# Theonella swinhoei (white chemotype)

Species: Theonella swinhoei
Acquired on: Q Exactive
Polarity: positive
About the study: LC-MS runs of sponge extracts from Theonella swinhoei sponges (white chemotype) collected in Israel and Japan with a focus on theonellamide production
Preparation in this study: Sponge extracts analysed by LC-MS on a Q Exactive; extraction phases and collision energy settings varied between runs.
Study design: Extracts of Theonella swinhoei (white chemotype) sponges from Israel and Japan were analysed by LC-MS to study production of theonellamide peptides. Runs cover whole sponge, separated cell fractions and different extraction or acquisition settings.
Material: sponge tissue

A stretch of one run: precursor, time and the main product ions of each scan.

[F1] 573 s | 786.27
120.0810 5
153.0697 1
165.0697 10
166.0775 17
167.0810 3
175.1186 1
179.0852 2
181.1010 37
182.1044 6
184.1118 2
191.0852 5
194.0724 8
195.0762 1
201.0980 6
209.0959 100
210.0992 17
219.0914 3
226.1223 11
227.1255 2

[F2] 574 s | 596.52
166.0776 14
167.0849 12
181.1010 40
209.0959 100
210.0991 16
226.1221 18

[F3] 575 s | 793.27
120.0809 5
165.0697 10
166.0775 18
167.0811 3
179.0854 2
181.1009 36
182.1043 5
184.1118 2
191.0853 5
194.0724 8
198.1274 1
209.0958 100
210.0991 17
212.0068 2
214.0049 2
219.0912 3
226.1223 10
227.1257 2

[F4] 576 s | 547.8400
120.0809 62
121.0843 6
165.0697 12
166.0775 24
167.0853 27
181.1009 53
182.1043 9
191.0852 6
194.0726 9
209.0958 100
210.0992 18
212.0067 17
214.0047 18
226.1223 11

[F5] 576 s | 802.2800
120.0809 5
131.0491 2
165.0697 9
166.0775 15
167.0814 2
175.1187 11
181.1009 33
182.1042 4
184.1120 3
191.0851 4
194.0724 8
201.0979 56
202.1015 5
209.0957 100
210.0991 16
212.0070 2
214.0046 2
219.0914 3
226.1222 16
227.1258 3
601.4076 7
602.4081 4

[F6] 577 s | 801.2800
120.0809 5
165.0696 9
166.0775 16
167.0820 2
175.1188 8
179.0854 1
181.1010 35
182.1043 4
184.1116 2
191.0852 4
194.0724 8
201.0980 40
202.1010 2
209.0959 100
210.0992 12
212.0069 3
214.0045 1
219.0917 3
226.1224 17
227.1256 2
601.4086 5
602.4074 2

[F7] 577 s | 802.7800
120.0809 6
165.0697 10
166.0776 16
167.0814 2
175.1188 5
179.0859 2
181.1010 34
182.1045 6
184.1118 2
191.0852 5
194.0723 7
201.0980 24
202.1017 2
209.0959 100
210.0992 18
212.0069 2
214.0047 2
219.0913 3
226.1223 17
227.1255 3
601.4043 3
602.4122 2

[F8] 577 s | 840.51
175.1188 24
201.0980 100
202.1012 6
209.0959 5
640.4178 25
641.4188 13
766.7325 4
781.2330 7
781.7306 5
789.7374 5
790.2321 8
790.7344 6
803.2419 7
803.7451 8
804.2446 4
811.7460 5
812.2477 15
812.7482 12
813.2498 5
814.2545 3
821.2608 4
840.5083 50

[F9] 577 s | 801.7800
120.0809 5
131.0488 2
153.0693 2
165.0696 9
166.0775 15
175.1187 5
181.1009 33
182.1042 5
184.1117 3
191.0851 4
194.0724 7
201.0980 25
202.1011 2
209.0958 100
210.0991 14
212.0068 2
214.0040 2
219.0920 3
226.1221 16
227.1257 2
601.4070 4

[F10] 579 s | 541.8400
120.0809 64
121.0844 3
165.0694 9
166.0770 19
167.0853 19
181.1010 50
182.1041 3
194.0725 11
198.1268 2
209.0958 100
210.0989 16
212.0070 17
214.0048 13
219.0927 2
226.1226 14
298.6982 2
386.3357 2
437.1239 3

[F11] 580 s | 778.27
120.0809 5
153.0697 1
165.0696 9
166.0775 17
167.0813 3
179.0851 2
181.1009 35
182.1042 6
184.1124 2
191.0850 5
194.0724 9
209.0958 100
210.0991 18
211.1018 2
219.0913 4
226.1223 11
227.1253 2

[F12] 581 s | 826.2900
120.0806 1
175.1188 4
179.8960 1
181.1010 2
201.0975 23
205.8773 1
209.0956 9
210.0997 1
230.0907 1
269.1610 2
634.3361 2
749.2386 3
759.2235 3
760.2135 2
776.2469 6
777.2417 7
794.2610 100
795.2638 44
796.2543 2
808.2648 3
826.2852 93

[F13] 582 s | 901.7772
775.2343 24
780.2305 32
780.7327 37
781.2286 56
781.7303 43
789.2360 51
789.7375 46
790.2351 82
790.7336 58
791.2345 25
802.7436 27
803.2416 49
803.7432 36
811.2464 56
811.7496 54
812.2477 100
812.7491 77
813.2477 32
820.2526 26
820.7521 28
821.2518 58
821.7528 40

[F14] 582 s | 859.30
120.0805 6
165.0695 15
166.0773 20
175.1185 2
179.0860 2
181.1010 35
182.1046 3
184.1113 2
189.0700 1
191.0853 8
194.0730 10
201.0978 17
209.0958 100
210.0996 17
219.0908 2
226.1226 8
509.3122 2
558.3253 2
626.0217 2
658.3472 2
737.7048 2
819.3522 2

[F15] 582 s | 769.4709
96.0102 2
100.1132 4
106.0441 2
107.9231 2
120.0810 3
181.1013 4
194.0724 3
209.0962 21
233.2955 2
286.9233 2
622.4052 3
625.3457 3
639.3622 5
714.5204 3
742.4808 4
752.4431 10
753.4499 10
769.4706 100

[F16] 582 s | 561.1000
92.0997 7
94.0941 2
112.8624 3
147.0438 100
148.0481 11
197.9914 12
204.0655 34
205.0687 3
225.7719 3
243.9384 3
243.9963 30
261.0862 4
293.7827 3
301.0179 5
358.0333 3
396.2222 3
497.9163 3

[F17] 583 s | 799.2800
114.0555 1
115.9155 1
120.0806 3
139.0171 2
160.1341 1
165.0695 3
166.0773 5
175.1187 18
181.1007 18
194.0719 3
201.0979 100
202.1008 13
209.0957 45
210.0992 4
223.8119 2
226.1230 3
346.2313 2
455.1109 2
597.3808 2
598.3849 4
599.3907 10
797.4649 2

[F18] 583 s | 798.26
166.0777 1
175.1187 20
181.1008 3
201.0980 100
202.1015 8
209.0956 14
210.0995 1
226.1209 1
345.3114 1
597.3788 6
598.3879 2
617.5563 1
635.6637 1
697.2473 1
735.3516 1
738.6453 1
751.2528 1

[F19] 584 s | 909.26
181.1008 11
209.0957 69
210.1001 13
225.1133 6
226.1225 12
243.0561 15
376.1272 15
393.1562 13
455.1585 11
504.9794 9
637.2438 11
743.1863 13
752.2103 14
765.2164 10
788.2231 36
788.7175 12
847.4345 100
848.4358 50

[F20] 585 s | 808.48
120.0816 1
165.0687 1
166.0774 2
175.1187 1
181.1009 5
191.0846 1
196.9212 1
201.0977 5
209.0959 19
226.1215 2
334.2263 1
384.9774 1
414.9558 1
478.2769 1
527.2922 1
622.4091 1
692.1069 1
763.4597 1
780.4836 2
791.4539 6
792.4564 4
808.4807 100

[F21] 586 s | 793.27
120.0809 5
165.0697 10
166.0775 18
167.0807 3
181.1010 36
182.1045 5
184.1116 2
191.0853 4
194.0725 9
195.0760 1
209.0959 100
210.0992 17
211.1022 2
212.0066 2
214.0044 2
217.0967 1
219.0908 4
226.1221 10
227.1257 2

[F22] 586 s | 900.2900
165.0697 7
179.0853 8
180.0930 9
208.0877 8
215.0617 5
218.0731 4
243.0567 100
244.0601 16
245.0537 29
260.0831 15
262.0795 6
765.2206 5
780.2298 11
780.7347 6
789.2357 17
789.7356 6
802.2441 12
802.7447 4
811.2484 20
811.7521 6
820.2549 11
820.7544 6

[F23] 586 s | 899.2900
165.0696 6
165.1019 1
178.0767 2
179.0856 5
180.0929 7
208.0878 5
209.0953 1
215.0616 4
218.0733 4
243.0567 100
244.0602 10
245.0537 13
260.0832 17
261.0884 1
262.0802 2

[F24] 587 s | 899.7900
165.0696 6
178.0778 2
179.0854 7
180.0932 8
208.0880 7
209.0939 1
215.0619 7
218.0723 4
243.0567 100
244.0602 17
245.0538 22
260.0833 17
261.0873 1
262.0805 2
765.2253 1
771.2224 1
774.7378 1
780.2316 6
789.2402 10
802.2433 7
811.2478 15
820.2519 7

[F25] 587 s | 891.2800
165.0698 11
166.0770 3
179.0851 4
180.0929 10
181.1010 8
208.0885 5
209.0957 24
215.0625 3
218.0722 2
226.1232 3
243.0567 100
244.0599 16
245.0542 31
246.0574 3
260.0835 10
262.0796 2
475.4445 2
579.2913 3
643.0753 2
657.6913 2
721.3677 4
728.9702 2

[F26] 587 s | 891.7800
165.0697 8
166.0780 8
179.0855 7
180.0928 7
181.1010 22
184.1118 6
208.0881 5
209.0958 92
215.0611 5
226.1225 25
243.0569 100
244.0597 21
245.0543 45
260.0836 14
375.1668 5
619.3329 4
711.2328 4
716.2184 4
725.2109 26
780.7668 5
794.2618 14
803.2646 59

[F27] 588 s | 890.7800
165.0700 6
179.0847 5
180.0924 5
180.9562 3
181.1007 7
189.0696 2
208.0887 3
209.0961 26
223.1111 5
243.0568 100
244.0600 17
245.0540 21
260.0830 6
316.7126 3
325.8080 3
362.7885 4
401.2509 3
607.2942 7
608.2850 4
721.3745 4
814.7671 4
845.1602 4

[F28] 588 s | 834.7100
181.1012 1
209.0962 4
350.9753 3
604.7825 11
731.6874 100
732.6912 17

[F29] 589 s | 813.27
120.0804 8
138.1261 2
165.0694 4
166.0777 6
181.1010 29
182.1047 3
184.1122 3
194.0725 5
201.0970 4
209.0959 100
210.0994 22
214.0067 3
225.8359 3
226.1228 28
295.0209 3
303.7417 3
417.1574 3
710.8019 4
726.7241 8
803.2716 8

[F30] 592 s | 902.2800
766.7266 29
767.2350 29
780.2297 41
780.7299 43
781.2278 52
781.7312 34
789.2384 57
789.7351 42
790.2378 81
790.7375 83
791.2440 38
799.2396 30
803.2410 58
803.7427 38
811.2467 40
811.7521 89
812.2507 100
812.7480 82
813.2538 51
820.7547 43
821.2563 57
821.7564 38

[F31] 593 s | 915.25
165.0697 6
166.0774 14
181.1007 6
194.0723 13
209.0958 15
210.0935 4
211.0987 8
212.0068 7
214.0048 5
248.0074 4
250.0045 6
262.0219 7
264.0204 7
272.9901 20
274.9882 18
290.0169 100
291.0203 16
292.0148 96
293.0184 11

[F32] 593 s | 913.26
165.0697 12
166.0775 16
181.1010 24
194.0726 11
209.0959 51
210.0985 8
211.0992 5
212.0070 6
226.1226 5
248.0067 5
262.0220 9
272.9901 21
290.0170 100
291.0205 8
292.0148 3
591.2565 3
801.1902 7
810.1836 3
811.1786 3
832.1989 13
832.6959 8
833.1964 6

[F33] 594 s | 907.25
166.0776 8
194.0727 7
209.0955 6
211.0991 6
214.0038 6
272.9912 5
274.9882 19
290.0168 73
291.0205 17
292.0146 100
293.0182 17
427.3603 4
470.5577 4
745.2357 5
758.4222 5
794.2167 8
816.2422 9
816.7139 6
824.7243 17
825.2222 27
825.7159 26
890.4100 6

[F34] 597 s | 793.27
120.0808 6
165.0698 11
166.0773 16
167.0811 2
181.1008 32
182.1045 6
184.1114 1
191.0851 5
194.0727 7
201.0974 2
209.0957 100
210.0991 16
219.0917 1
226.1222 10
227.1260 2
297.0254 1
325.9769 1
328.9055 1
344.9377 1
356.3517 1
448.2202 1
587.9565 1

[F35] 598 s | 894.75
165.0697 5
166.0774 5
181.1012 16
182.1043 4
207.1136 4
209.0957 100
210.0995 21
212.0064 6
214.0046 7
224.0072 4
226.1219 34
227.1258 7
713.2157 4
725.2350 5
726.2188 21
726.7184 14
782.2440 4
789.7747 5
795.2569 12
804.2681 24
804.7697 22
805.2663 7

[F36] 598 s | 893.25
166.0769 5
181.1008 16
184.1108 3
209.0958 100
210.0985 9
226.1220 25
287.0073 3
289.0040 12
306.0297 3
508.4612 3
712.7134 3
725.2132 6
725.7223 5
726.2215 13
726.7150 4
749.4083 3
789.7603 4
794.2480 3
803.2719 19
803.7682 14
804.2648 25
804.7628 6

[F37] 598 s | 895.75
166.0777 9
181.1019 26
209.0956 100
210.1002 27
214.0054 10
226.0045 11
226.1232 25
235.1108 6
238.0445 6
266.7979 5
671.2119 7
726.2223 10
727.2223 9
804.2634 11
804.7633 16
833.4276 9

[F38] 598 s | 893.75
165.0695 5
166.0772 5
181.1008 18
209.0958 100
209.1159 4
210.0987 13
212.0061 4
214.0050 3
226.1223 30
609.1647 4
725.2264 10
725.7196 13
726.2188 16
726.7264 9
758.7498 3
772.7264 4
790.2433 4
795.2610 4
803.2681 14
803.7708 12
804.2667 30
804.7679 28

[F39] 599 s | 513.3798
61.9983 6
70.0658 7
80.9810 7
90.0338 6
115.0871 7
121.0099 7
175.0344 10
175.1187 7
184.0728 17
320.6930 8
441.3442 7
513.3796 100

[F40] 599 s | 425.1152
80.9485 4
82.9454 4
99.0919 5
100.1126 4
132.0808 4
172.0998 3
173.1070 71
174.1108 12
185.1075 7
197.1074 6
251.0169 6
252.0200 3
253.0153 100
253.0419 4
254.0184 6
265.0160 12
277.0140 10
350.0363 3
351.0299 47
352.0350 12
382.0799 3
393.8250 9

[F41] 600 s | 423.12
80.9483 5
87.0456 3
99.0923 4
100.1122 4
144.0807 3
173.1069 70
174.1108 6
175.0337 6
175.1223 3
185.1066 5
197.1069 6
251.0174 100
252.0208 13
263.0180 16
275.0179 12
349.0330 59
350.0367 6
380.0753 3
391.8287 3

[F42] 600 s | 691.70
102.9739 4
120.0807 7
123.8956 4
133.0607 16
213.0875 16
230.1132 26
549.4870 100
550.4919 52
551.4936 21
648.9149 5

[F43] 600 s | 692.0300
120.0813 10
133.0611 5
213.0867 19
230.1134 52
280.1332 5
379.1976 6
524.3975 5
541.3560 5
549.4871 100
550.4918 73
551.4956 20
569.3494 7
603.7939 6

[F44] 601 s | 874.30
165.0697 13
166.0774 21
167.0810 3
181.1008 38
182.1041 5
184.1116 1
186.1277 1
190.0768 2
191.0851 5
194.0721 9
209.0957 100
210.0991 18
211.1120 5
212.0066 2
219.0907 4
226.1222 10
227.1256 1
753.7587 1
762.7684 1

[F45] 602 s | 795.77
120.0811 10
137.1491 2
165.0701 10
166.0779 19
167.0813 3
181.1013 37
182.1052 6
184.1118 5
194.0729 5
209.0959 100
210.0998 20
226.1236 9
284.2665 4
399.9422 4
414.2434 4

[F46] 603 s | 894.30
123.0111 3
166.0770 5
175.1189 5
181.1010 20
201.0976 36
209.0959 100
210.0991 19
223.0446 4
226.1215 29
375.1678 4
663.3900 5
726.2217 17
803.2592 18
803.7770 9
804.2621 41
804.7676 42
833.4048 6

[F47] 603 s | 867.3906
70.0659 1
175.1188 16
176.1219 1
201.0980 100
202.1014 11
209.0959 1
867.3882 1

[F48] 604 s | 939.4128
159.0914 20
188.0704 48
191.1179 22
205.0971 45
219.1127 41
263.1017 20
267.1485 50
295.1437 37
302.1120 18
320.1236 100
321.1571 18
366.1810 44
410.1703 55
467.1912 20
481.2069 24
614.2607 20
802.3702 38
803.3777 22
807.3970 27
819.4032 22
871.3984 41
872.3929 25

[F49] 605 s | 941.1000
159.0921 23
188.0705 47
191.1184 26
205.0972 49
219.1131 47
263.1029 25
267.1485 69
295.1439 51
320.1234 100
321.1268 28
321.1615 27
366.1789 54
410.1700 65
411.1736 29
467.1931 23
481.2097 35
738.3801 23
802.3766 36
807.3995 26
819.4033 26
871.3959 48
872.3991 29

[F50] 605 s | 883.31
130.0971 1
159.0759 1
165.0697 4
166.0776 6
175.1188 17
176.1227 3
181.1009 10
182.1042 2
191.0849 2
194.0728 3
201.0979 100
202.1013 20
203.1027 3
209.0958 28
210.0991 5
226.1224 4
681.3170 3
682.3167 6
683.3207 2
708.3170 1
881.4064 9

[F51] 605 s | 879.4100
130.0976 1
175.1187 17
201.0979 100
202.1014 6
679.3167 8
680.3196 3
879.4072 27

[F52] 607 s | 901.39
264.8055 2
546.8463 2
605.2728 6
701.2963 7
702.3026 2
727.2780 100
728.2791 37
766.2371 2
775.2411 3
780.2318 3
781.2276 3
789.2388 7
789.7410 3
790.2331 11
791.9176 3
811.2531 4
811.7490 3
812.2466 9
812.7560 3
820.7533 2
883.3887 12
884.3853 3

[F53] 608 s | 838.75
201.0981 10
209.0956 21
740.2119 9
741.2195 9
774.7233 18
798.2325 16
802.7283 33
803.2236 22
810.7318 42
811.2295 50
811.7300 100
812.2339 50
812.7349 47
819.7353 20
820.2405 23
820.7393 46
821.2351 19
821.7409 19
828.7501 15
829.7448 31
830.2463 28
830.7484 8

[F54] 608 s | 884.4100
165.0698 15
166.0777 19
175.1189 11
181.1009 31
182.1048 9
184.1114 2
191.0851 3
194.0729 10
195.0767 1
201.0980 52
202.1011 18
203.1033 4
209.0958 100
210.0993 23
226.1228 13
357.9585 2
539.9750 2
676.5042 2
682.3175 3
683.3309 2
774.2736 2
884.4192 7

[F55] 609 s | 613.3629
175.1184 1
498.3705 1
515.3949 100
516.3981 39
533.4055 11
534.4093 5
613.3578 5

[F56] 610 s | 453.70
70.0657 4
86.0968 4
99.9234 4
100.1124 100
175.1189 21
195.8604 4
201.0976 57
202.1022 6
210.1450 4
286.0298 4
348.3250 5
413.2661 5

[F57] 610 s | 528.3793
107.9676 5
116.0817 5
143.1595 5
190.0292 4
202.2477 5
261.0213 5
263.8449 5
269.7439 6
277.2896 5
339.2876 11
474.1340 7
528.3807 100

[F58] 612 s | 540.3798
61.0575 4
80.9485 5
92.0998 13
106.0378 4
290.7412 5
494.4801 5
523.3607 5
540.3778 100

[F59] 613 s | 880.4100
175.1187 16
201.0979 100
202.1009 5
679.3227 3
680.3228 1
681.3178 4
880.4029 7

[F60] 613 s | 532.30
80.9479 15
89.0604 63
133.0856 100
177.1117 25
195.0033 22
205.1078 21
271.9857 12
311.2593 25
479.2807 14
